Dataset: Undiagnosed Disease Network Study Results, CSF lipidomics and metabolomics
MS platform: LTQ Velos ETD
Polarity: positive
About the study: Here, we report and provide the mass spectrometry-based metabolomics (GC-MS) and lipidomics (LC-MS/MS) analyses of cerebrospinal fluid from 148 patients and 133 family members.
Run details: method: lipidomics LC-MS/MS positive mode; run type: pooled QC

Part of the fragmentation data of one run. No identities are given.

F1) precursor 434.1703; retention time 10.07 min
```
385.0906 ... 9999
417.1922 ... 3149
237.0721 ... 2107
```

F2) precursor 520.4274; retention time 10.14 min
```
503.3118 ... 9999
502.3350 ... 3137
461.2411 ... 2493
460.2612 ... 1716
462.3659 ... 1256
485.2829 ... 1121
463.1381 ... 965
511.9141 ... 786
435.9743 ... 545
433.5056 ... 435
474.4649 ... 429
```

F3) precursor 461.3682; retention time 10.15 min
```
205.1056 ... 9999
206.1118 ... 9145
163.1172 ... 5917
223.1385 ... 5454
162.1110 ... 1847
401.3474 ... 1802
191.1124 ... 629
204.0993 ... 597
400.3424 ... 523
134.0905 ... 428
164.1014 ... 412
```

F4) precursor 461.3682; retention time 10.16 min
```
223.1045 ... 9999
429.3317 ... 6884
443.3482 ... 3415
428.3388 ... 2519
205.0416 ... 2099
401.3058 ... 2085
206.1476 ... 1651
442.3429 ... 1140
444.3495 ... 691
303.1781 ... 658
289.0977 ... 617
155.1710 ... 552
141.1652 ... 549
204.0982 ... 419
163.1472 ... 410
```

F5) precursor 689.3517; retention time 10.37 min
```
577.2277 ... 9999
633.2900 ... 2710
521.1650 ... 1343
```

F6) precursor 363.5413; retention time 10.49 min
```
90.1262 ... 9999
120.0360 ... 2661
239.9308 ... 2643
242.1745 ... 2538
185.9128 ... 2363
183.9962 ... 1965
184.0034 ... 1933
```

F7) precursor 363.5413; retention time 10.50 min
```
99.1313 ... 9999
303.1374 ... 9877
305.2068 ... 8446
307.1664 ... 8183
247.2083 ... 7182
149.1098 ... 5444
195.1552 ... 4123
301.2960 ... 3498
317.2280 ... 3322
306.2137 ... 3161
319.1364 ... 3154
97.0496 ... 3093
123.0790 ... 3066
151.1771 ... 2949
275.3056 ... 2783
281.0951 ... 2309
233.2533 ... 2225
265.0152 ... 2058
```

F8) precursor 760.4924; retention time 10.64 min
```
506.2211 ... 9999
743.5312 ... 8327
505.1513 ... 8305
700.9333 ... 7003
742.5744 ... 6286
702.5777 ... 4908
507.3818 ... 4320
699.9728 ... 4007
701.8478 ... 3927
631.3999 ... 3505
704.4302 ... 3320
728.6417 ... 3261
374.2786 ... 2965
375.2817 ... 2467
220.2001 ... 1903
630.4034 ... 1833
741.5340 ... 1696
724.7955 ... 1572
```

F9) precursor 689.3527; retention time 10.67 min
```
577.2283 ... 9999
521.1655 ... 2527
633.2909 ... 1276
```

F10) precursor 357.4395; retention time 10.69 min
```
339.3274 ... 9999
311.2675 ... 2473
321.2756 ... 2447
297.2862 ... 2192
295.1201 ... 1798
324.3825 ... 1620
269.2899 ... 1586
325.3368 ... 1520
169.2062 ... 1454
313.3473 ... 1335
265.2945 ... 1321
283.1554 ... 1209
225.1068 ... 1111
267.2521 ... 1060
209.1709 ... 1028
340.3680 ... 1000
228.0583 ... 973
123.1290 ... 899
```

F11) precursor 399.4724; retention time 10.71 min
```
311.2953 ... 9999
199.0736 ... 3047
213.0550 ... 3034
115.0725 ... 2815
267.1214 ... 1339
299.1667 ... 810
146.0917 ... 644
376.4549 ... 643
143.0090 ... 581
381.3179 ... 571
182.9446 ... 549
183.0618 ... 547
329.9046 ... 472
101.0603 ... 456
215.8099 ... 453
100.8513 ... 445
353.3227 ... 442
146.9541 ... 433
```

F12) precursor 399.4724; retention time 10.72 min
```
311.3051 ... 9999
358.4319 ... 4711
299.1272 ... 2529
381.2501 ... 809
199.0733 ... 494
```

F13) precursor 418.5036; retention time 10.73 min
```
376.4563 ... 9999
377.4602 ... 2490
357.4398 ... 1393
180.1017 ... 582
```

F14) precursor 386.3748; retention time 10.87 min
```
327.2411 ... 9999
369.1965 ... 7125
368.1943 ... 3494
331.2396 ... 2852
326.3396 ... 1572
345.2298 ... 1527
328.2528 ... 1087
351.1943 ... 1070
255.1377 ... 842
325.3530 ... 685
310.2568 ... 672
341.2658 ... 664
350.3566 ... 642
323.0189 ... 563
329.2791 ... 483
225.1626 ... 469
183.2011 ... 453
121.1011 ... 403
```

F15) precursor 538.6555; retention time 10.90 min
```
206.1553 ... 9999
146.1118 ... 5288
132.0961 ... 4289
132.1183 ... 2464
238.1817 ... 1148
131.1121 ... 405
```

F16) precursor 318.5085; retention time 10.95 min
```
124.1614 ... 9999
140.0932 ... 8114
77.1090 ... 7372
300.8678 ... 7045
123.1608 ... 3791
175.9582 ... 3715
```

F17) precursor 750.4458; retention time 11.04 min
```
750.4391 ... 9999
532.2623 ... 2463
314.0732 ... 987
533.2510 ... 406
370.1365 ... 327
588.3145 ... 203
479.2226 ... 135
```

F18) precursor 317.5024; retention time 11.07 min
```
111.1017 ... 9999
143.1768 ... 4687
299.3237 ... 3296
206.2329 ... 2810
277.7150 ... 2073
80.0402 ... 1892
169.1790 ... 1315
117.1535 ... 1081
198.2481 ... 992
189.1271 ... 965
```

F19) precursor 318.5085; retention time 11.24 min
```
95.0708 ... 9999
112.0730 ... 3198
175.1168 ... 2263
171.1675 ... 1099
108.1460 ... 885
234.0625 ... 879
142.1794 ... 656
166.2083 ... 543
```

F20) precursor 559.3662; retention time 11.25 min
```
541.4731 ... 9999
542.4127 ... 5997
503.3602 ... 4696
499.4238 ... 3218
501.2694 ... 1755
540.5707 ... 1751
240.9525 ... 1478
523.0012 ... 1422
550.1531 ... 1280
500.5295 ... 1147
474.3452 ... 1114
473.4146 ... 1104
485.3750 ... 970
515.1379 ... 946
443.2130 ... 915
427.2908 ... 857
523.6852 ... 804
471.2891 ... 775
```

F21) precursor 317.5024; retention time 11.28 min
```
299.0345 ... 9999
314.2561 ... 8686
165.2125 ... 4082
150.1701 ... 3855
289.2483 ... 3191
300.0577 ... 2810
273.2353 ... 2668
139.1858 ... 2455
188.2176 ... 2453
244.8034 ... 1921
123.0945 ... 1859
117.0863 ... 1800
```

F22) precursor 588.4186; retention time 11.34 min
```
588.4193 ... 9999
571.4623 ... 4326
570.4653 ... 4041
553.3140 ... 2228
569.4888 ... 1783
502.8844 ... 1646
530.2439 ... 1352
529.4109 ... 1264
528.4074 ... 1256
501.3721 ... 1066
531.2150 ... 1028
305.0815 ... 954
504.0140 ... 826
524.8388 ... 736
270.0589 ... 709
535.4971 ... 669
430.3838 ... 652
511.2215 ... 641
```

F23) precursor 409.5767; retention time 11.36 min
```
109.0909 ... 9999
108.1237 ... 612
378.1805 ... 489
```

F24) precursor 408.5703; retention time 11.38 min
```
109.0967 ... 9999
108.1247 ... 4658
390.4824 ... 1764
```

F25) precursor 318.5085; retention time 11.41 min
```
301.3481 ... 9999
110.1399 ... 6318
300.2310 ... 4956
112.1324 ... 3964
138.1536 ... 3598
125.1110 ... 3059
97.1315 ... 3005
258.1194 ... 2571
165.1300 ... 2259
277.7999 ... 1905
283.1657 ... 1468
197.7718 ... 1434
```

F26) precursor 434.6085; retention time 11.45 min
```
134.1339 ... 9999
```

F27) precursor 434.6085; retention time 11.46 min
```
134.1041 ... 9999
```

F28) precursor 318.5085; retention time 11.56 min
```
157.0486 ... 9999
301.1520 ... 7680
182.8783 ... 4606
124.1673 ... 4440
79.1016 ... 4021
112.0436 ... 3405
277.8645 ... 2929
283.1569 ... 2661
165.0983 ... 2556
```

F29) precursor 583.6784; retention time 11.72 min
```
525.5941 ... 9999
524.6171 ... 4043
565.3188 ... 3536
523.3585 ... 1942
566.6211 ... 1902
453.2913 ... 1841
493.5756 ... 1450
540.1981 ... 1308
509.3186 ... 1294
526.2831 ... 1245
547.2592 ... 1199
323.2823 ... 1169
551.6074 ... 1130
507.3369 ... 1118
539.2363 ... 1116
558.8602 ... 1073
309.1712 ... 878
553.5523 ... 838
```

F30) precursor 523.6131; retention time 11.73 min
```
224.1758 ... 9999
490.8190 ... 9267
223.2300 ... 5214
206.1414 ... 4887
504.6766 ... 4614
205.1839 ... 3737
462.6571 ... 3200
164.1727 ... 961
207.1442 ... 911
163.1505 ... 848
204.2055 ... 635
492.2842 ... 605
503.6804 ... 592
```

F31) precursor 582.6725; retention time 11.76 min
```
524.6701 ... 9999
565.4003 ... 6693
564.4552 ... 5769
523.5313 ... 5671
522.5417 ... 5539
547.2590 ... 3521
495.2780 ... 2774
545.3264 ... 2246
497.2008 ... 1846
519.3765 ... 1533
217.0892 ... 1525
447.3375 ... 1494
538.3085 ... 1484
526.2764 ... 1408
354.7088 ... 1171
455.5435 ... 1094
421.4695 ... 1089
535.3895 ... 1082
```

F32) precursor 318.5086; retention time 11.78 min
```
301.1501 ... 9999
157.1750 ... 2856
233.2456 ... 2314
140.1474 ... 2212
99.0205 ... 2068
165.1274 ... 2048
80.0953 ... 1819
123.1515 ... 1531
222.2530 ... 1327
186.1575 ... 1197
125.1483 ... 1136
261.2280 ... 1117
201.2311 ... 1111
258.2934 ... 1104
276.1653 ... 1068
256.7317 ... 1025
66.0932 ... 1018
225.1331 ... 1018
```

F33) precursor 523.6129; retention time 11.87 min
```
206.1118 ... 9999
205.1056 ... 7846
164.1234 ... 5991
224.1449 ... 5478
163.1172 ... 4526
223.1387 ... 2273
207.1180 ... 1798
204.0995 ... 1084
505.6051 ... 613
133.0844 ... 544
191.1123 ... 497
163.0951 ... 468
162.1111 ... 466
134.0905 ... 460
192.0962 ... 441
164.1016 ... 434
504.5977 ... 418
192.1181 ... 402
```

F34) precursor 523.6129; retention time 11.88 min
```
491.5511 ... 9999
224.1302 ... 4074
490.5948 ... 2783
505.6017 ... 2106
223.1291 ... 1853
206.0994 ... 1803
205.0785 ... 1600
504.6027 ... 1599
462.7094 ... 1422
```

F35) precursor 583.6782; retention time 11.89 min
```
567.4730 ... 9999
566.3774 ... 2710
524.8664 ... 2004
526.4441 ... 1710
525.6570 ... 1533
549.3057 ... 1096
371.2270 ... 950
497.2502 ... 734
527.5131 ... 639
433.2990 ... 608
453.1783 ... 573
507.2596 ... 536
411.0581 ... 533
500.1481 ... 503
311.3182 ... 497
499.0467 ... 492
576.0606 ... 484
552.4543 ... 463
```

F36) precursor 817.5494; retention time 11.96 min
```
632.3770 ... 9999
576.2878 ... 7245
688.3458 ... 2944
631.7608 ... 1871
219.1858 ... 842
```

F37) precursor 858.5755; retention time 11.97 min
```
858.5653 ... 9999
802.3902 ... 5717
773.4572 ... 2844
840.7251 ... 2693
822.4467 ... 2005
850.0571 ... 1678
849.1326 ... 1665
640.3118 ... 1528
828.0782 ... 1367
800.8354 ... 1291
815.0858 ... 1241
813.9058 ... 1138
798.2155 ... 1080
721.6440 ... 1039
400.2070 ... 962
571.3762 ... 949
684.4843 ... 861
656.3284 ... 726
```

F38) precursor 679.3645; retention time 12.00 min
```
661.5218 ... 9999
662.5904 ... 6352
621.4291 ... 3000
619.5325 ... 2307
375.2662 ... 2168
660.5812 ... 1822
265.2192 ... 1811
493.2367 ... 1693
388.2790 ... 1277
555.1155 ... 1150
591.3729 ... 1126
423.2379 ... 1090
443.4163 ... 1066
647.5165 ... 991
529.0532 ... 956
253.2658 ... 874
255.0687 ... 812
594.9803 ... 805
```

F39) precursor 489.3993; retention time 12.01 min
```
205.1059 ... 9999
206.1118 ... 9643
163.1173 ... 6576
223.1388 ... 6513
429.3792 ... 1976
162.1112 ... 1926
191.1124 ... 779
204.0998 ... 532
164.1013 ... 485
163.0956 ... 484
428.3731 ... 480
136.1064 ... 428
192.0965 ... 409
```

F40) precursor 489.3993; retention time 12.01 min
```
223.1650 ... 9999
457.3594 ... 7778
456.4356 ... 3464
205.1610 ... 2793
429.3967 ... 2341
206.1391 ... 2187
471.3940 ... 1937
470.4220 ... 1426
428.4276 ... 928
163.1556 ... 444
```

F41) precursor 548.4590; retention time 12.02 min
```
531.4165 ... 9999
490.4300 ... 6341
530.3657 ... 5810
489.2903 ... 4750
488.1448 ... 3247
463.2622 ... 2749
513.2380 ... 1977
539.6021 ... 1902
491.3330 ... 1729
506.3614 ... 1238
504.1709 ... 1227
512.4936 ... 1183
474.4615 ... 1165
447.2999 ... 1101
518.5494 ... 1084
418.4780 ... 993
427.0787 ... 979
243.2455 ... 953
```

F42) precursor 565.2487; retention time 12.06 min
```
509.1582 ... 9999
335.1303 ... 1916
271.1528 ... 1100
453.0789 ... 673
279.0575 ... 525
215.0966 ... 504
241.1503 ... 439
```

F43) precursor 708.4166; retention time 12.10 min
```
612.4257 ... 9999
408.2378 ... 5088
407.1998 ... 4580
691.5185 ... 3339
621.4026 ... 2610
690.3745 ... 2360
622.9374 ... 2184
647.9102 ... 1355
672.1277 ... 1101
411.7160 ... 918
650.3899 ... 854
673.3079 ... 838
624.1942 ... 710
648.5449 ... 692
649.4286 ... 677
611.4161 ... 653
645.3216 ... 622
630.5436 ... 609
```

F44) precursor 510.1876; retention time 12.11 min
```
237.0799 ... 9999
239.0764 ... 7836
510.1899 ... 6269
454.1270 ... 3542
223.0525 ... 3479
238.0806 ... 3257
224.0556 ... 2095
280.1183 ... 1097
279.1146 ... 674
453.1245 ... 515
298.1280 ... 514
```

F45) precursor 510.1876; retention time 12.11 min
```
461.1542 ... 9999
454.1277 ... 2807
237.0915 ... 1385
239.0616 ... 1265
460.5338 ... 846
238.1078 ... 551
453.1844 ... 525
```

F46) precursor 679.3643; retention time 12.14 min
```
662.5809 ... 9999
661.3201 ... 3691
619.2986 ... 1260
547.3796 ... 1067
347.1718 ... 1033
623.3556 ... 953
303.1618 ... 926
399.7031 ... 871
622.5597 ... 857
621.2756 ... 836
381.0763 ... 780
635.3054 ... 749
373.2834 ... 689
545.3010 ... 639
563.2062 ... 617
271.0485 ... 609
509.2808 ... 590
533.4435 ... 553
```

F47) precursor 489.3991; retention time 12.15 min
```
205.1055 ... 9999
206.1116 ... 8764
163.1171 ... 5937
223.1385 ... 5522
162.1109 ... 2104
429.3784 ... 1705
204.0994 ... 732
191.1121 ... 651
428.3722 ... 528
164.1011 ... 431
163.0951 ... 428
```

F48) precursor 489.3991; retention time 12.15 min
```
223.1414 ... 9999
457.4056 ... 7680
456.4493 ... 2893
205.1326 ... 2492
206.1339 ... 2135
429.4215 ... 2126
471.4353 ... 1869
470.4304 ... 1291
222.2111 ... 888
428.4309 ... 823
163.1503 ... 422
```

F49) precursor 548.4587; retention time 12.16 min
```
530.4583 ... 9999
531.4371 ... 8654
490.4585 ... 6817
489.3865 ... 5625
539.8917 ... 4610
513.3450 ... 4284
463.0229 ... 2993
353.4286 ... 2554
488.5369 ... 2459
264.9779 ... 2428
229.0258 ... 2192
432.1449 ... 2192
512.6854 ... 2083
464.0584 ... 1957
385.0351 ... 1739
516.5710 ... 1725
486.4618 ... 1693
517.6109 ... 1637
```

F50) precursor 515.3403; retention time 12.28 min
```
403.2039 ... 9999
375.1729 ... 6078
459.2670 ... 5566
357.1475 ... 1305
431.2345 ... 1284
143.0164 ... 979
459.1732 ... 931
319.1100 ... 895
347.1417 ... 726
383.2061 ... 641
205.1044 ... 445
181.0849 ... 405
```

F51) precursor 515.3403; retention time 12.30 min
```
459.2364 ... 9999
455.2458 ... 1869
329.2406 ... 1616
497.3332 ... 1409
403.1901 ... 1334
498.3581 ... 1122
457.2585 ... 724
385.2009 ... 557
```

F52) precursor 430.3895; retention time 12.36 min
```
297.2831 ... 9999
174.1745 ... 4239
412.3997 ... 962
398.3503 ... 564
156.1639 ... 541
```

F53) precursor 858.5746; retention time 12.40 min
```
773.4274 ... 9999
840.3217 ... 9863
798.4499 ... 5838
841.4305 ... 4346
800.3466 ... 3296
802.4521 ... 2702
814.2874 ... 2645
721.3737 ... 2590
776.5406 ... 2539
640.4630 ... 2379
849.6962 ... 2330
745.0323 ... 2290
822.7651 ... 2268
801.0099 ... 2264
829.8056 ... 2215
782.6690 ... 2098
709.2049 ... 2064
813.2027 ... 1933
```

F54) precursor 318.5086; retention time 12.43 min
```
301.1715 ... 9999
157.0347 ... 3737
263.0518 ... 1499
300.3092 ... 1373
97.1187 ... 1149
153.0995 ... 941
243.1846 ... 908
155.1772 ... 875
202.7607 ... 846
141.1620 ... 845
261.1629 ... 821
276.2488 ... 754
150.1991 ... 746
259.0302 ... 649
177.1804 ... 602
283.1977 ... 568
122.1382 ... 557
108.1487 ... 547
```

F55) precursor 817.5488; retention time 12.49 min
```
688.3741 ... 9999
744.4974 ... 5576
800.5040 ... 2253
687.7711 ... 1975
743.8618 ... 1306
799.4169 ... 744
632.4026 ... 654
```

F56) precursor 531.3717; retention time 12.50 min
```
513.2585 ... 9999
471.2095 ... 7960
473.1370 ... 3489
514.3835 ... 2816
522.7217 ... 2472
443.2818 ... 2362
401.2437 ... 2146
486.9541 ... 2126
495.2775 ... 2043
345.2525 ... 1904
211.1416 ... 1489
457.2780 ... 1380
399.1818 ... 1358
472.2875 ... 1328
446.1195 ... 1280
475.2131 ... 1260
489.2357 ... 1180
447.1141 ... 1080
```

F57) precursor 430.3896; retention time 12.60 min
```
430.3935 ... 9999
297.3309 ... 3747
174.1572 ... 3010
412.4344 ... 399
156.1209 ... 237
413.2404 ... 165
```

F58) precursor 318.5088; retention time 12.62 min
```
301.2198 ... 9999
111.1395 ... 4641
127.1492 ... 3923
157.0602 ... 3757
97.0795 ... 2636
300.2426 ... 2556
99.0919 ... 1993
169.2163 ... 1276
232.9702 ... 933
276.0116 ... 778
115.0831 ... 730
260.1646 ... 697
243.1655 ... 666
273.9731 ... 650
263.0537 ... 603
203.2043 ... 590
277.2373 ... 587
258.9685 ... 547
```

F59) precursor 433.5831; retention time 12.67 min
```
133.1153 ... 9999
377.1977 ... 2539
415.4763 ... 1813
372.7516 ... 1159
```

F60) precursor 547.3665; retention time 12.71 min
```
530.3809 ... 9999
529.3549 ... 6054
487.1389 ... 2392
489.2640 ... 2301
210.1732 ... 1246
511.4273 ... 1094
538.4705 ... 1088
503.1148 ... 836
488.0950 ... 738
227.2423 ... 710
417.3260 ... 705
459.2426 ... 637
387.0759 ... 597
462.0733 ... 595
123.0687 ... 587
512.3480 ... 555
237.2222 ... 539
357.0788 ... 508
```

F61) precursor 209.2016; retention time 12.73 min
```
191.1221 ... 9999
149.0920 ... 5168
167.0579 ... 4447
139.0849 ... 2133
152.1856 ... 1589
151.1682 ... 1182
163.1090 ... 749
113.0205 ... 696
133.1296 ... 492
```

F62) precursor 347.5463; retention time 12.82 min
```
291.1297 ... 9999
329.3467 ... 520
292.1680 ... 462
```

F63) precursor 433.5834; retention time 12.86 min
```
133.1371 ... 9999
415.3648 ... 6921
416.2466 ... 4622
320.8734 ... 2053
377.2535 ... 1727
275.2192 ... 1464
141.1765 ... 1392
345.1410 ... 1257
223.1982 ... 1251
397.2395 ... 1241
127.1590 ... 1206
323.0354 ... 1045
289.2295 ... 1037
349.0431 ... 966
376.1394 ... 926
417.1618 ... 636
351.3103 ... 614
371.1466 ... 608
```

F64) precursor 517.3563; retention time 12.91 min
```
475.2086 ... 9999
499.3118 ... 9811
461.3147 ... 7085
419.2988 ... 5050
500.2647 ... 4880
457.0789 ... 4554
459.2931 ... 3184
387.1324 ... 2482
331.1976 ... 2422
481.2540 ... 2004
390.9975 ... 1928
485.4361 ... 1906
429.3481 ... 1583
443.2591 ... 1569
441.3142 ... 1478
433.0819 ... 1387
472.9915 ... 1318
329.1248 ... 1282
```

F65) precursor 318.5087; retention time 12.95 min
```
301.1592 ... 9999
157.0175 ... 3283
95.1296 ... 2805
127.1295 ... 2435
98.9885 ... 1733
169.1992 ... 1572
143.1870 ... 1221
243.1231 ... 1084
283.2730 ... 846
259.0329 ... 633
255.3138 ... 632
187.0736 ... 574
123.0967 ... 557
125.0582 ... 539
115.0911 ... 535
165.0623 ... 527
109.1431 ... 522
183.0421 ... 482
```

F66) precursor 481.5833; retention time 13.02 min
```
181.1087 ... 9999
121.0873 ... 7890
120.0812 ... 1044
```

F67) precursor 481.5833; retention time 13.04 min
```
449.5220 ... 9999
181.1048 ... 9984
121.0883 ... 2519
448.5083 ... 1583
420.7055 ... 865
120.0936 ... 452
```

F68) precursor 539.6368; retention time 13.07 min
```
479.1969 ... 9999
522.2396 ... 9217
521.2969 ... 8919
481.2304 ... 8230
480.4208 ... 4378
495.0326 ... 4115
409.1393 ... 2460
483.3145 ... 2090
381.2517 ... 1907
407.2739 ... 1896
503.9636 ... 1891
457.2207 ... 1875
295.1302 ... 1869
281.1974 ... 1769
523.0938 ... 1732
503.1429 ... 1691
439.2531 ... 1634
423.2162 ... 1633
```

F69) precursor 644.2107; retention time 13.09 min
```
595.1752 ... 9999
627.3939 ... 3095
373.1078 ... 2191
371.1058 ... 1544
626.4393 ... 1451
609.2523 ... 1428
447.0783 ... 1333
223.0815 ... 1161
355.1019 ... 1065
356.9951 ... 1039
372.1452 ... 862
594.1912 ... 828
579.0513 ... 739
446.1551 ... 707
445.1132 ... 700
459.3124 ... 617
584.4453 ... 577
356.1058 ... 512
```

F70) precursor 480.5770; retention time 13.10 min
```
181.1087 ... 9999
121.0873 ... 7875
120.0812 ... 1316
180.1025 ... 424
```

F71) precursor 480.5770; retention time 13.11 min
```
181.1081 ... 9999
121.0676 ... 2467
447.7130 ... 872
462.4203 ... 630
463.3434 ... 550
180.1713 ... 544
419.7092 ... 506
120.1189 ... 493
```

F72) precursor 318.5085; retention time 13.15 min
```
301.1005 ... 9999
157.1551 ... 3047
99.1018 ... 1888
300.0119 ... 1489
97.1200 ... 1450
169.1266 ... 1396
283.1879 ... 1286
191.0532 ... 1285
259.1133 ... 1036
263.0987 ... 1012
207.1820 ... 916
258.1606 ... 732
165.1514 ... 708
113.0736 ... 634
243.1446 ... 601
239.2346 ... 564
187.1038 ... 553
203.0416 ... 525
```

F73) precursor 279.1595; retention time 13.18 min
```
149.0237 ... 9999
279.1572 ... 1073
```

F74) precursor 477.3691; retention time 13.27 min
```
459.2718 ... 9999
460.2621 ... 9083
417.2288 ... 7755
418.2597 ... 3150
419.1326 ... 2956
177.1367 ... 2619
403.2779 ... 1783
356.9420 ... 1175
433.0655 ... 1157
393.0633 ... 1142
435.2061 ... 1136
445.2215 ... 1085
442.1910 ... 1015
389.2474 ... 954
458.2622 ... 936
123.0796 ... 928
441.3250 ... 923
420.3200 ... 921
```
